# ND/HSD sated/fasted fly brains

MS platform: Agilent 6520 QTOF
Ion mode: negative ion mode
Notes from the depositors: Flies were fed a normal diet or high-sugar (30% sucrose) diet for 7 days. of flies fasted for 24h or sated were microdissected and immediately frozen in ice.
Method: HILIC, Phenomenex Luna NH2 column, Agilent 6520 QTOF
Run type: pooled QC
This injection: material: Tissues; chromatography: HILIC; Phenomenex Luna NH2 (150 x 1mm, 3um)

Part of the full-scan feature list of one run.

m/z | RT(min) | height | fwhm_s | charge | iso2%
806.407 | 6.95 | 7.6e2 | 9 | - | -
559.395 | 6.96 | 2.2e3 | 28 | - | -
453.287 | 6.96 | 1.6e3 | 42 | 1 | -
130.993 | 6.96 | 1.5e3 | 5 | - | -
768.981 | 6.96 | 1.5e3 | 18 | - | -
276.988 | 6.96 | 1.4e3 | 16 | - | -
431.198 | 6.96 | 9.2e2 | 6 | - | -
483.129 | 6.96 | 8.6e2 | 7 | - | -
342.159 | 6.98 | 1.3e3 | 11 | - | -
194.987 | 6.98 | 1.2e3 | 57 | - | -
706.205 | 6.98 | 1.1e3 | 37 | - | -
192.069 | 6.98 | 9.1e2 | 40 | - | -
881.023 | 6.98 | 8.0e2 | 12 | - | -
155.032 | 6.98 | 7.6e2 | 31 | - | -
692.978 | 6.98 | 7.5e2 | 30 | - | -
883.226 | 7.00 | 2.7e3 | 43 | - | -
965.229 | 7.00 | 1.1e3 | 38 | 1 | -
805.410 | 7.00 | 1.0e3 | 19 | - | -
639.221 | 7.00 | 8.5e2 | 30 | - | -
758.065 | 7.00 | 7.6e2 | 14 | - | -
837.187 | 7.00 | 7.4e2 | 25 | - | -
595.206 | 7.00 | 7.1e2 | 21 | - | -
557.219 | 7.01 | 1.1e3 | 32 | - | -
784.019 | 7.01 | 9.0e2 | 8 | - | -
395.054 | 7.01 | 8.9e2 | 17 | - | -
439.272 | 7.03 | 1.5e3 | 47 | - | -
460.202 | 7.03 | 1.0e3 | 10 | - | -
463.015 | 7.03 | 9.8e2 | 57 | - | -
280.975 | 7.03 | 7.6e2 | 27 | - | -
808.007 | 7.03 | 7.3e2 | 7 | - | -
642.402 | 7.03 | 7.2e2 | 29 | - | -
583.240 | 7.03 | 6.9e2 | 24 | - | -
475.217 | 7.05 | 1.2e3 | 27 | - | -
884.228 | 7.05 | 1.1e3 | 43 | - | -
263.011 | 7.05 | 9.2e2 | 31 | - | -
527.180 | 7.05 | 6.9e2 | 28 | - | -
705.204 | 7.06 | 2.7e3 | 41 | - | -
231.048 | 7.06 | 1.1e3 | 12 | - | -
691.186 | 7.06 | 8.3e2 | 12 | - | -
692.124 | 7.06 | 8.1e2 | 14 | - | -
527.185 | 7.06 | 8.0e2 | 12 | - | -
299.009 | 7.06 | 7.9e2 | 22 | - | -
572.978 | 7.08 | 1.3e3 | 19 | - | -
431.199 | 7.08 | 1.1e3 | 13 | - | -
805.405 | 7.08 | 9.9e2 | 20 | - | -
672.974 | 7.08 | 8.3e2 | 9 | - | -
505.106 | 7.08 | 7.2e2 | 15 | - | -
605.996 | 7.10 | 9.3e2 | 15 | - | -
1101.009 | 7.10 | 8.2e2 | 26 | - | -
223.154 | 7.10 | 7.2e2 | 10 | - | -
365.263 | 7.11 | 9.3e2 | 11 | - | -
165.979 | 7.13 | 1.3e3 | 13 | - | -
542.201 | 7.13 | 1.2e3 | 28 | - | -
938.982 | 7.13 | 8.0e2 | 30 | - | -
513.203 | 7.13 | 8.0e2 | 38 | - | -
401.038 | 7.13 | 7.3e2 | 14 | - | -
807.997 | 7.13 | 7.2e2 | 20 | - | -
707.002 | 7.13 | 7.1e2 | 7 | - | -
378.194 | 7.15 | 1.4e3 | 39 | - | -
342.153 | 7.16 | 7.3e2 | 6 | - | -
773.181 | 7.16 | 7.3e2 | 16 | - | -
319.150 | 7.18 | 8.7e2 | 44 | - | -
881.032 | 7.18 | 8.0e2 | 9 | - | -
485.285 | 7.18 | 7.0e2 | 22 | - | -
850.974 | 7.20 | 1.1e3 | 24 | - | -
855.993 | 7.20 | 7.2e2 | 17 | - | -
594.970 | 7.21 | 8.3e2 | 26 | - | -
858.925 | 7.21 | 7.3e2 | 11 | - | -
984.003 | 7.23 | 8.3e2 | 38 | 1 | -
788.211 | 7.23 | 7.2e2 | 22 | - | -
1015.985 | 7.23 | 7.1e2 | 15 | - | -
460.197 | 7.25 | 1.1e3 | 14 | - | -
869.209 | 7.26 | 1.7e3 | 42 | - | -
120.035 | 7.26 | 8.1e2 | 9 | - | -
321.208 | 7.28 | 1.3e3 | 49 | - | -
296.190 | 7.28 | 1.0e3 | 17 | - | -
299.005 | 7.28 | 7.8e2 | 13 | - | -
787.206 | 7.30 | 2.0e3 | 43 | - | -
850.974 | 7.30 | 1.0e3 | 8 | - | -
850.999 | 7.31 | 1.1e3 | 10 | - | -
408.976 | 7.31 | 8.8e2 | 77 | - | -
649.005 | 7.31 | 7.3e2 | 18 | - | -
228.338 | 7.31 | 7.2e2 | 9 | - | -
176.983 | 7.33 | 2.1e3 | 125 | - | -
257.049 | 7.35 | 1.9e3 | 68 | - | -
286.100 | 7.35 | 7.9e2 | 26 | - | -
799.038 | 7.35 | 7.7e2 | 38 | - | -
212.082 | 7.35 | 7.1e2 | 11 | - | -
691.184 | 7.35 | 6.9e2 | 15 | - | -
620.022 | 7.36 | 2.4e3 | 158 | - | -
471.034 | 7.36 | 2.2e3 | 148 | - | -
307.187 | 7.36 | 1.2e3 | 19 | - | -
505.107 | 7.36 | 1.1e3 | 10 | - | -
985.005 | 7.36 | 1.0e3 | 20 | - | -
177.041 | 7.36 | 1.0e3 | 52 | - | -
223.152 | 7.36 | 9.1e2 | 18 | - | -
328.983 | 7.36 | 8.8e2 | 54 | - | -
754.968 | 7.36 | 7.7e2 | 12 | - | -
621.034 | 7.38 | 9.8e2 | 55 | - | -
456.016 | 7.40 | 2.7e3 | 165 | - | -
691.979 | 7.40 | 1.8e3 | 142 | - | -
128.003 | 7.40 | 1.2e3 | 33 | - | -
291.096 | 7.40 | 1.1e3 | 7 | - | -
856.973 | 7.40 | 9.1e2 | 10 | - | -
605.991 | 7.40 | 8.0e2 | 12 | - | -
710.970 | 7.40 | 7.3e2 | 12 | - | -
463.007 | 7.40 | 7.2e2 | 11 | - | -
736.994 | 7.40 | 7.1e2 | 14 | - | -
60.018 | 7.41 | 1.7e3 | 56 | - | -
231.046 | 7.41 | 1.1e3 | 14 | - | -
155.032 | 7.41 | 1.0e3 | 39 | - | -
866.023 | 7.41 | 9.5e2 | 125 | - | -
381.009 | 7.41 | 9.2e2 | 71 | - | -
932.982 | 7.41 | 7.5e2 | 7 | - | -
722.973 | 7.41 | 7.1e2 | 59 | - | -
553.036 | 7.43 | 2.2e3 | 160 | - | -
211.061 | 7.43 | 1.1e3 | 7 | - | -
856.981 | 7.43 | 9.9e2 | 35 | - | -
281.246 | 7.43 | 9.5e2 | 21 | - | -
594.968 | 7.43 | 9.5e2 | 31 | - | -
389.187 | 7.43 | 9.1e2 | 8 | - | -
1029.040 | 7.43 | 7.5e2 | 45 | - | -
633.253 | 7.43 | 7.0e2 | 10 | - | -
773.988 | 7.43 | 7.0e2 | 39 | - | -
299.009 | 7.45 | 1.0e3 | 41 | - | -
881.028 | 7.45 | 8.5e2 | 103 | - | -
375.013 | 7.45 | 8.3e2 | 70 | - | -
654.985 | 7.46 | 1.6e3 | 95 | - | -
954.945 | 7.46 | 1.5e3 | 120 | - | -
209.064 | 7.46 | 1.1e3 | 31 | - | -
539.020 | 7.46 | 1.0e3 | 31 | - | -
402.999 | 7.46 | 9.7e2 | 61 | - | -
494.999 | 7.46 | 8.8e2 | 33 | - | -
1104.929 | 7.46 | 7.0e2 | 18 | - | -
410.986 | 7.48 | 2.2e3 | 130 | - | -
509.015 | 7.48 | 2.1e3 | 75 | - | -
362.976 | 7.48 | 1.1e3 | 49 | - | -
672.971 | 7.48 | 9.4e2 | 20 | - | -
223.155 | 7.48 | 8.6e2 | 24 | - | -
330.997 | 7.48 | 6.9e2 | 54 | - | -
427.015 | 7.50 | 2.7e3 | 152 | - | -
738.998 | 7.50 | 2.1e3 | 97 | - | -
490.979 | 7.50 | 1.8e3 | 112 | - | -
135.970 | 7.50 | 1.0e3 | 21 | - | -
754.955 | 7.50 | 9.4e2 | 19 | - | -
703.028 | 7.50 | 8.9e2 | 19 | - | -
396.972 | 7.50 | 8.1e2 | 24 | - | -
888.993 | 7.50 | 7.7e2 | 126 | - | -
690.089 | 7.50 | 7.3e2 | 25 | - | -
506.994 | 7.50 | 6.9e2 | 36 | - | -
444.977 | 7.51 | 1.2e3 | 111 | - | -
774.974 | 7.51 | 9.0e2 | 91 | - | -
523.997 | 7.51 | 8.5e2 | 11 | - | -
413.001 | 7.51 | 7.8e2 | 61 | - | -
492.989 | 7.53 | 2.0e3 | 91 | 1 | -
505.998 | 7.53 | 1.3e3 | 99 | - | -
790.947 | 7.53 | 1.1e3 | 83 | - | -
560.976 | 7.53 | 1.1e3 | 68 | - | -
209.067 | 7.53 | 9.3e2 | 8 | - | -
591.002 | 7.53 | 9.0e2 | 8 | - | -
505.113 | 7.53 | 8.7e2 | 7 | - | -
940.937 | 7.55 | 9.0e2 | 39 | - | -
1043.044 | 7.55 | 8.0e2 | 37 | - | -
226.188 | 7.55 | 7.9e2 | 28 | - | -
990.965 | 7.55 | 7.9e2 | 51 | - | -
807.988 | 7.55 | 7.5e2 | 70 | - | -
840.974 | 7.56 | 1.6e3 | 104 | 1 | -
594.961 | 7.56 | 9.5e2 | 8 | - | -
192.070 | 7.56 | 8.4e2 | 10 | - | -
731.015 | 7.56 | 7.8e2 | 14 | - | -
225.024 | 7.56 | 7.2e2 | 42 | - | -
374.013 | 7.58 | 2.6e3 | 174 | - | -
307.189 | 7.58 | 1.2e3 | 14 | - | -
850.989 | 7.60 | 1.3e3 | 18 | - | -
474.209 | 7.61 | 8.5e2 | 5 | - | -
478.969 | 7.61 | 7.8e2 | 13 | - | -
936.993 | 7.63 | 1.8e3 | 96 | - | -
526.979 | 7.63 | 1.6e3 | 111 | - | -
225.078 | 7.63 | 9.4e2 | 4 | - | -
672.966 | 7.63 | 8.6e2 | 14 | - | -
1015.981 | 7.63 | 7.2e2 | 14 | - | -
257.048 | 7.65 | 1.7e3 | 5 | - | -
821.002 | 7.65 | 1.4e3 | 100 | - | -
605.999 | 7.65 | 1.0e3 | 19 | - | -
692.982 | 7.65 | 8.1e2 | 61 | - | -
865.028 | 7.66 | 2.7e3 | 131 | - | -
1004.980 | 7.66 | 1.4e3 | 79 | - | -
640.968 | 7.66 | 7.5e2 | 47 | - | -
858.935 | 7.68 | 9.8e2 | 61 | - | -
591.003 | 7.68 | 9.8e2 | 14 | - | -
940.932 | 7.68 | 9.7e2 | 33 | - | -
403.003 | 7.68 | 8.8e2 | 13 | - | -
656.994 | 7.70 | 2.4e3 | 148 | 1 | -
702.025 | 7.70 | 2.3e3 | 147 | 1 | -
362.975 | 7.70 | 9.7e2 | 41 | - | -
342.112 | 7.70 | 8.1e2 | 27 | - | -
572.982 | 7.71 | 1.6e3 | 81 | - | -
922.978 | 7.71 | 1.4e3 | 100 | - | -
1022.934 | 7.71 | 8.5e2 | 79 | - | -
731.006 | 7.71 | 7.9e2 | 8 | - | -
772.987 | 7.73 | 2.6e3 | 132 | - | -
768.987 | 7.73 | 2.0e3 | 51 | - | -
213.186 | 7.73 | 1.5e3 | 34 | - | -
567.005 | 7.73 | 9.5e2 | 82 | - | -
708.950 | 7.73 | 8.2e2 | 20 | - | -
1182.994 | 7.73 | 8.2e2 | 8 | 1 | -
280.974 | 7.73 | 7.5e2 | 15 | - | -
225.084 | 7.73 | 7.2e2 | 8 | - | -
670.003 | 7.75 | 1.0e3 | 115 | - | -
937.994 | 7.75 | 8.7e2 | 64 | - | -
799.030 | 7.75 | 8.6e2 | 19 | - | -
736.990 | 7.75 | 7.8e2 | 28 | - | -
758.972 | 7.76 | 1.7e3 | 70 | - | -
649.009 | 7.76 | 8.7e2 | 38 | - | -
850.990 | 7.80 | 1.5e3 | 34 | - | -
856.975 | 7.80 | 1.1e3 | 52 | 1 | -
961.046 | 7.81 | 1.7e3 | 117 | - | -
903.005 | 7.81 | 1.1e3 | 60 | - | -
754.962 | 7.81 | 7.1e2 | 23 | - | -
1018.997 | 7.83 | 2.1e3 | 94 | - | -
751.001 | 7.83 | 1.1e3 | 103 | - | -
278.063 | 7.83 | 1.0e3 | 9 | - | -
1029.032 | 7.83 | 9.5e2 | 49 | - | -
281.248 | 7.83 | 7.8e2 | 23 | - | -
1020.980 | 7.83 | 7.2e2 | 67 | - | -
690.984 | 7.85 | 2.9e3 | 129 | - | -
798.042 | 7.85 | 2.3e3 | 109 | - | -
1168.986 | 7.85 | 7.6e2 | 89 | - | -
672.977 | 7.86 | 8.3e2 | 9 | - | -
708.961 | 7.86 | 6.9e2 | 19 | - | -
594.964 | 7.88 | 1.0e3 | 28 | - | -
938.979 | 7.88 | 9.7e2 | 59 | - | -
947.030 | 7.90 | 1.5e3 | 115 | - | -
223.155 | 7.90 | 7.8e2 | 8 | - | -
608.981 | 7.91 | 2.2e3 | 121 | - | -
854.990 | 7.91 | 2.2e3 | 119 | - | -
784.026 | 7.91 | 1.4e3 | 131 | - | -
505.107 | 7.91 | 1.0e3 | 24 | - | -
858.944 | 7.91 | 7.0e2 | 4 | - | -
768.995 | 7.93 | 2.0e3 | 83 | - | -
257.048 | 7.93 | 1.7e3 | 22 | - | -
717.038 | 7.93 | 1.6e3 | 118 | - | -
1086.983 | 7.93 | 1.3e3 | 98 | - | -
642.980 | 7.93 | 1.2e3 | 82 | - | -
852.059 | 7.93 | 9.6e2 | 8 | - | -
307.028 | 7.95 | 2.1e3 | 147 | - | -
676.969 | 7.95 | 1.6e3 | 105 | - | -
724.985 | 7.95 | 1.3e3 | 88 | - | -
291.096 | 7.95 | 1.1e3 | 9 | - | -
1183.000 | 7.95 | 8.8e2 | 66 | - | -
172.959 | 7.95 | 7.4e2 | 10 | - | -
756.963 | 7.95 | 6.9e2 | 11 | - | -
574.992 | 7.96 | 2.4e3 | 146 | - | -
256.234 | 7.96 | 8.1e2 | 15 | - | -
1062.014 | 7.96 | 7.6e2 | 113 | - | -
375.015 | 7.96 | 7.3e2 | 26 | - | -
872.947 | 7.98 | 1.3e3 | 83 | - | -
388.166 | 7.98 | 7.1e2 | 9 | - | -
381.259 | 8.00 | 9.3e2 | 13 | - | -
319.151 | 8.00 | 7.5e2 | 34 | - | -
299.259 | 8.01 | 2.3e3 | 16 | 1 | -
635.038 | 8.01 | 1.9e3 | 128 | - | -
1100.998 | 8.01 | 1.3e3 | 87 | - | -
342.115 | 8.01 | 1.2e3 | 9 | - | -
444.977 | 8.01 | 1.1e3 | 52 | - | -
773.988 | 8.01 | 9.0e2 | 38 | - | -
985.009 | 8.01 | 9.0e2 | 33 | - | -
463.008 | 8.01 | 7.9e2 | 9 | - | -
223.152 | 8.01 | 7.1e2 | 12 | - | -
403.003 | 8.05 | 8.3e2 | 24 | - | -
850.973 | 8.06 | 9.8e2 | 11 | - | -
985.002 | 8.06 | 8.4e2 | 9 | - | -
263.011 | 8.08 | 8.7e2 | 8 | - | -
799.037 | 8.10 | 8.9e2 | 19 | - | -
408.976 | 8.10 | 7.3e2 | 41 | - | -
340.140 | 8.10 | 7.1e2 | 7 | - | -
970.987 | 8.10 | 7.1e2 | 50 | - | -
751.005 | 8.11 | 9.5e2 | 58 | - | -
703.022 | 8.11 | 8.9e2 | 8 | - | -
934.075 | 8.11 | 8.4e2 | 15 | - | -
511.052 | 8.11 | 6.9e2 | 15 | - | -
321.210 | 8.13 | 1.2e3 | 14 | 1 | -
1036.948 | 8.13 | 1.1e3 | 82 | - | -
997.011 | 8.13 | 9.5e2 | 91 | - | -
560.980 | 8.13 | 9.0e2 | 4 | - | -
621.029 | 8.13 | 7.5e2 | 18 | - | -
413.005 | 8.13 | 7.4e2 | 23 | - | -
505.107 | 8.15 | 1.0e3 | 7 | - | -
485.001 | 8.15 | 8.5e2 | 24 | - | -
256.234 | 8.15 | 8.3e2 | 15 | - | -
1002.923 | 8.16 | 2.0e3 | 272 | - | -
758.969 | 8.16 | 1.2e3 | 14 | - | -
155.032 | 8.16 | 9.8e2 | 47 | - | -
225.082 | 8.16 | 7.9e2 | 17 | - | -
724.033 | 8.16 | 7.5e2 | 13 | - | -
742.541 | 8.16 | 7.0e2 | 12 | - | -
709.945 | 8.16 | 7.0e2 | 38 | - | -
423.110 | 8.18 | 1.6e3 | 63 | - | -
225.078 | 8.18 | 1.1e3 | 27 | - | -
591.007 | 8.18 | 9.5e2 | 10 | - | -
337.232 | 8.18 | 7.1e2 | 41 | - | -
728.552 | 8.20 | 7.8e2 | 18 | - | -
642.039 | 8.20 | 7.4e2 | 23 | - | -
445.180 | 8.21 | 2.0e3 | 12 | - | -
362.976 | 8.21 | 8.4e2 | 17 | - | -
560.983 | 8.21 | 8.3e2 | 19 | - | -
1009.994 | 8.21 | 8.0e2 | 8 | - | -
363.176 | 8.23 | 2.5e3 | 13 | - | -
527.185 | 8.23 | 1.5e3 | 14 | 1 | -
457.025 | 8.23 | 7.6e2 | 8 | - | -
940.942 | 8.23 | 7.5e2 | 16 | - | -
527.179 | 8.25 | 1.8e3 | 12 | 1 | -
361.067 | 8.25 | 1.6e3 | 15 | - | -
609.184 | 8.25 | 1.3e3 | 12 | - | -
771.078 | 8.25 | 1.1e3 | 54 | - | -
291.097 | 8.26 | 9.8e2 | 17 | - | -
346.048 | 8.28 | 2.1e3 | 60 | - | -
672.982 | 8.28 | 9.5e2 | 5 | - | -
828.023 | 8.28 | 8.2e2 | 47 | - | -
743.115 | 8.28 | 8.0e2 | 41 | - | -
968.000 | 8.28 | 7.0e2 | 39 | - | -
354.855 | 8.30 | 7.5e2 | 6 | - | -
920.060 | 8.30 | 7.1e2 | 21 | - | -
689.077 | 8.31 | 1.4e3 | 55 | 1 | -
934.083 | 8.31 | 1.2e3 | 21 | - | -
230.048 | 8.31 | 1.1e3 | 22 | - | -
444.076 | 8.31 | 8.4e2 | 38 | - | -
983.994 | 8.31 | 8.1e2 | 57 | - | -
808.000 | 8.31 | 7.0e2 | 11 | - | -
757.060 | 8.33 | 7.2e2 | 16 | - | -
428.051 | 8.35 | 2.9e3 | 63 | - | -
443.070 | 8.36 | 1.9e3 | 63 | - | -
263.012 | 8.36 | 1.1e3 | 33 | - | -
326.127 | 8.36 | 1.0e3 | 35 | - | -
560.037 | 8.36 | 7.6e2 | 31 | - | -
860.915 | 8.36 | 7.0e2 | 12 | - | -
944.554 | 8.38 | 1.5e3 | 16 | 1 | -
579.111 | 8.40 | 9.4e2 | 41 | - | -
660.040 | 8.40 | 8.8e2 | 50 | - | -
858.931 | 8.40 | 8.2e2 | 15 | - | -
587.110 | 8.40 | 7.5e2 | 26 | - | -
649.006 | 8.40 | 7.1e2 | 43 | - | -
525.072 | 8.41 | 1.8e3 | 52 | - | -
225.082 | 8.41 | 9.3e2 | 12 | - | -
264.046 | 8.41 | 8.8e2 | 21 | - | -
958.970 | 8.41 | 7.8e2 | 41 | - | -
148.045 | 8.41 | 7.6e2 | 15 | - | -
592.056 | 8.43 | 2.8e3 | 56 | - | -
674.060 | 8.43 | 2.4e3 | 62 | - | -
415.108 | 8.43 | 9.7e2 | 34 | - | -
724.040 | 8.43 | 7.5e2 | 18 | - | -
853.081 | 8.43 | 7.3e2 | 35 | 1 | -
299.004 | 8.43 | 7.3e2 | 8 | - | -
225.024 | 8.43 | 7.1e2 | 15 | - | -
197.062 | 8.45 | 1.9e3 | 56 | - | -
661.116 | 8.45 | 9.1e2 | 19 | - | -
198.073 | 8.45 | 7.5e2 | 10 | - | -
1105.542 | 8.46 | 1.4e3 | 14 | 1 | -
920.065 | 8.46 | 9.3e2 | 47 | - | -
780.022 | 8.46 | 7.6e2 | 18 | - | -
661.107 | 8.46 | 7.3e2 | 23 | - | -
756.062 | 8.48 | 2.4e3 | 57 | - | -
591.002 | 8.48 | 1.9e3 | 35 | - | -
361.068 | 8.48 | 1.7e3 | 25 | - | -
607.074 | 8.48 | 1.5e3 | 63 | - | -
251.101 | 8.50 | 1.5e3 | 25 | - | -
838.063 | 8.50 | 1.4e3 | 58 | - | -
429.056 | 8.50 | 9.5e2 | 16 | - | -
330.998 | 8.50 | 7.8e2 | 25 | - | -
587.996 | 8.50 | 7.7e2 | 14 | - | -
263.006 | 8.50 | 7.5e2 | 14 | - | -
925.505 | 8.50 | 7.5e2 | 13 | 1 | -
202.052 | 8.50 | 7.4e2 | 27 | - | -
1021.525 | 8.51 | 2.6e3 | 14 | 1 | -
672.995 | 8.51 | 1.6e3 | 33 | - | -
1103.526 | 8.51 | 1.2e3 | 14 | 1 | -
567.008 | 8.51 | 7.5e2 | 37 | - | -
509.013 | 8.53 | 2.1e3 | 51 | - | -
754.998 | 8.53 | 1.5e3 | 14 | - | -
836.994 | 8.53 | 1.2e3 | 6 | - | -
578.038 | 8.53 | 7.5e2 | 38 | - | -
642.982 | 8.55 | 8.8e2 | 21 | - | -
855.989 | 8.55 | 8.7e2 | 49 | - | -
858.914 | 8.55 | 7.1e2 | 9 | - | -
852.081 | 8.56 | 1.9e3 | 58 | - | -
997.523 | 8.56 | 1.3e3 | 13 | 1 | -
934.079 | 8.56 | 1.0e3 | 17 | - | -
918.534 | 8.56 | 7.6e2 | 11 | - | -
824.038 | 8.56 | 7.5e2 | 19 | - | -
758.979 | 8.58 | 9.4e2 | 8 | - | -
845.520 | 8.58 | 9.3e2 | 10 | 1 | -
429.048 | 8.58 | 8.0e2 | 22 | - | -
414.033 | 8.58 | 6.9e2 | 29 | - | -
182.043 | 8.60 | 2.5e3 | 47 | - | -
1019.508 | 8.60 | 1.4e3 | 11 | 1 | -
935.483 | 8.60 | 8.7e2 | 8 | - | -
375.182 | 8.60 | 7.7e2 | 13 | - | -
241.216 | 8.60 | 7.3e2 | 7 | - | -
917.533 | 8.61 | 1.7e3 | 12 | - | -
456.170 | 8.61 | 1.0e3 | 31 | - | -
